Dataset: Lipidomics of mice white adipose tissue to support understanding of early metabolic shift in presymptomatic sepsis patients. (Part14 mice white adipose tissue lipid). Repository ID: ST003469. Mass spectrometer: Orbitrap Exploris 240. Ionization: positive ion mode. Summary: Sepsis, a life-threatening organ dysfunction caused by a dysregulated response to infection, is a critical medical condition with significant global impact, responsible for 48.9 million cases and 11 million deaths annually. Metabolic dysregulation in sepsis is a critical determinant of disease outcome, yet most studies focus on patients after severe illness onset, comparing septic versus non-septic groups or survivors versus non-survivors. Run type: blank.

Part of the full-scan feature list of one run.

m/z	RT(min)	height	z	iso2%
820.498	13.46	1.4e5	-	-
1044.378	13.46	1.2e5	-	-
892.163	13.47	2.2e5	-	-
911.513	13.47	2.1e5	-	-
1055.784	13.47	2.1e5	-	-
1358.002	13.47	2.0e5	-	-
775.868	13.47	2.0e5	-	-
1329.232	13.47	2.0e5	-	-
750.850	13.47	1.6e5	-	-
1101.616	13.47	1.6e5	-	-
1373.014	13.47	1.5e5	-	-
1343.743	13.47	1.4e5	-	-
783.729	13.47	1.2e5	-	-
1358.501	13.47	1.2e5	-	-
1373.264	13.47	1.0e5	-	-
792.023	13.48	2.3e5	-	-
1090.609	13.48	2.2e5	-	-
1387.273	13.48	2.1e5	-	-
930.859	13.48	2.0e5	-	-
1113.828	13.48	2.0e5	-	-
1343.492	13.48	1.9e5	2	-
911.679	13.48	1.9e5	-	-
1113.224	13.48	1.8e5	-	-
965.784	13.48	1.6e5	-	-
767.002	13.48	1.3e5	-	-
984.724	13.48	1.2e5	-	-
1089.807	13.48	1.1e5	-	-
811.103	13.48	1.0e5	-	-
1102.419	13.48	1.0e5	-	-
1125.234	13.49	2.0e5	-	-
920.852	13.49	1.5e5	3	-
1358.753	13.49	1.3e5	-	-
350.892	13.49	1.2e5	-	-
1387.776	13.49	9.4e4	-	-
1124.633	13.49	9.3e4	-	-
1001.288	13.49	9.3e4	-	-
571.430	13.49	9.3e4	-	-
418.880	13.49	7.9e4	-	-
808.891	13.50	2.3e5	-	-
1136.641	13.50	2.2e5	-	-
1148.249	13.50	2.1e5	-	-
817.041	13.50	2.1e5	-	-
1136.441	13.50	2.0e5	-	-
1090.409	13.50	1.9e5	-	-
800.456	13.50	1.9e5	-	-
1113.626	13.50	1.8e5	-	-
1113.024	13.50	1.6e5	-	-
940.699	13.50	1.6e5	-	-
930.692	13.50	1.6e5	3	-
940.199	13.50	1.5e5	3	-
825.612	13.50	1.4e5	-	-
985.241	13.50	1.3e5	-	-
1020.844	13.50	1.3e5	1	-
1137.044	13.50	1.2e5	-	-
817.182	13.50	1.1e5	-	-
1416.293	13.50	1.1e5	-	-
950.373	13.50	1.1e5	-	-
789.583	13.50	1.0e5	-	-
419.316	13.50	1.0e5	-	-
226.891	13.50	1.0e5	-	-
1195.821	13.50	8.9e4	-	-
993.816	13.50	8.5e4	-	-
969.385	13.51	1.9e5	2	-
1125.033	13.51	1.9e5	-	-
825.474	13.51	1.9e5	-	-
1401.783	13.51	1.9e5	-	-
931.194	13.51	1.9e5	-	-
960.047	13.51	1.8e5	-	-
825.187	13.51	1.4e5	-	-
851.252	13.51	1.4e5	-	-
702.535	13.51	1.1e5	-	-
979.395	13.51	1.1e5	-	-
714.587	13.51	9.5e4	-	-
842.058	13.51	9.5e4	-	-
513.418	13.51	9.3e4	-	-
492.405	13.51	8.8e4	-	-
1148.449	13.53	2.3e5	-	-
833.478	13.53	1.8e5	-	-
1159.456	13.53	1.7e5	-	-
1136.842	13.53	1.6e5	-	-
926.269	13.53	1.4e5	-	-
1206.094	13.53	1.4e5	-	-
841.771	13.53	1.4e5	-	-
1416.545	13.53	1.3e5	-	-
1171.668	13.53	1.0e5	-	-
705.213	13.53	8.0e4	-	-
964.780	13.54	2.1e5	-	-
1182.875	13.54	1.7e5	-	-
447.346	13.54	1.7e5	-	-
1194.684	13.54	1.6e5	-	-
858.638	13.54	1.4e5	-	-
992.812	13.54	1.2e5	-	-
841.624	13.54	1.2e5	-	-
425.364	13.54	1.2e5	-	-
570.435	13.54	9.1e4	-	-
447.118	13.54	7.2e4	-	-
998.575	13.55	1.8e5	-	-
988.733	13.55	1.3e5	-	-
1008.247	13.55	1.2e5	-	-
1008.417	13.55	1.2e5	-	-
866.644	13.55	9.1e4	-	-
978.761	13.56	1.9e5	-	-
706.496	13.56	1.8e5	-	-
998.745	13.56	1.8e5	-	-
576.535	13.56	1.6e5	1	-
707.496	13.56	1.4e5	-	-
733.545	13.56	1.1e5	-	-
690.502	13.56	9.2e4	-	-
796.583	13.56	9.1e4	-	-
377.326	13.56	9.0e4	-	-
659.481	13.56	8.1e4	-	-
1194.886	13.56	7.6e4	-	-
712.609	13.57	2.0e5	1	-
908.249	13.57	1.3e5	-	-
717.564	13.57	1.2e5	-	-
768.671	13.57	1.2e5	-	-
1206.491	13.57	1.2e5	-	-
701.193	13.57	1.2e5	-	-
557.348	13.57	1.1e5	-	-
682.180	13.57	8.3e4	-	-
357.927	13.57	7.9e4	-	-
1035.826	13.57	7.8e4	-	-
406.120	13.57	7.3e4	-	-
612.374	13.57	7.2e4	-	-
983.259	13.58	2.3e5	1	-
982.258	13.58	2.2e5	-	-
941.703	13.58	1.2e5	-	-
284.331	13.58	1.1e5	-	-
986.243	13.58	1.0e5	-	-
798.596	13.58	7.6e4	-	-
617.466	13.58	6.8e4	-	-
508.457	13.58	6.2e4	-	-
446.121	13.59	1.1e5	-	-
721.207	13.59	8.5e4	-	-
891.658	13.59	7.6e4	-	-
571.461	13.59	7.2e4	-	-
666.001	13.59	7.1e4	-	-
338.342	13.60	1.7e5	-	-
1076.304	13.60	1.4e5	-	-
626.236	13.60	1.2e5	-	-
380.337	13.60	9.8e4	-	-
757.555	13.60	9.0e4	-	-
1007.728	13.60	8.4e4	-	-
643.150	13.60	8.3e4	-	-
875.650	13.60	8.1e4	-	-
469.329	13.60	7.3e4	-	-
937.271	13.61	2.0e5	-	-
1188.362	13.61	1.9e5	1	90
1174.353	13.61	1.3e5	1	-
1194.817	13.61	1.0e5	-	-
520.486	13.61	1.0e5	-	-
803.251	13.61	8.8e4	-	-
739.886	13.61	8.6e4	3	-
543.842	13.61	8.6e4	-	-
350.254	13.61	8.2e4	-	-
519.139	13.61	7.8e4	-	-
840.626	13.61	7.5e4	-	-
725.534	13.61	6.2e4	-	-
936.270	13.62	2.0e5	-	-
744.453	13.62	1.2e5	-	-
214.918	13.62	9.4e4	-	-
522.204	13.62	9.2e4	-	-
697.654	13.62	8.7e4	-	-
996.604	13.62	8.6e4	-	-
1187.352	13.62	7.7e4	-	-
535.335	13.62	7.6e4	-	-
817.943	13.62	6.3e4	-	-
759.901	13.63	1.0e5	-	-
711.523	13.63	8.4e4	-	-
1040.632	13.63	6.9e4	-	-
895.000	13.63	6.5e4	-	-
817.278	13.65	1.3e5	-	-
802.248	13.65	1.2e5	-	-
952.578	13.65	9.7e4	-	-
593.945	13.65	5.4e4	-	-
748.543	13.66	1.9e5	1	-
591.496	13.66	1.2e5	-	-
662.832	13.66	9.0e4	-	-
820.278	13.66	8.6e4	-	-
554.427	13.66	7.5e4	-	-
687.507	13.66	6.9e4	-	-
557.445	13.66	5.6e4	-	-
984.257	13.67	1.7e5	-	-
299.062	13.67	1.6e5	-	-
609.381	13.67	9.1e4	-	-
226.159	13.67	8.0e4	-	-
291.253	13.67	6.1e4	-	-
672.527	13.67	5.6e4	-	-
637.469	13.67	5.5e4	-	-
1020.698	13.67	5.1e4	-	-
790.587	13.68	1.0e5	-	-
808.593	13.68	9.4e4	-	-
920.560	13.68	7.9e4	-	-
986.252	13.68	7.7e4	-	-
760.549	13.68	6.4e4	-	-
1215.749	13.69	8.2e4	-	-
573.359	13.69	7.4e4	-	-
557.348	13.69	7.3e4	-	-
869.647	13.70	1.2e5	-	-
868.644	13.70	1.0e5	-	-
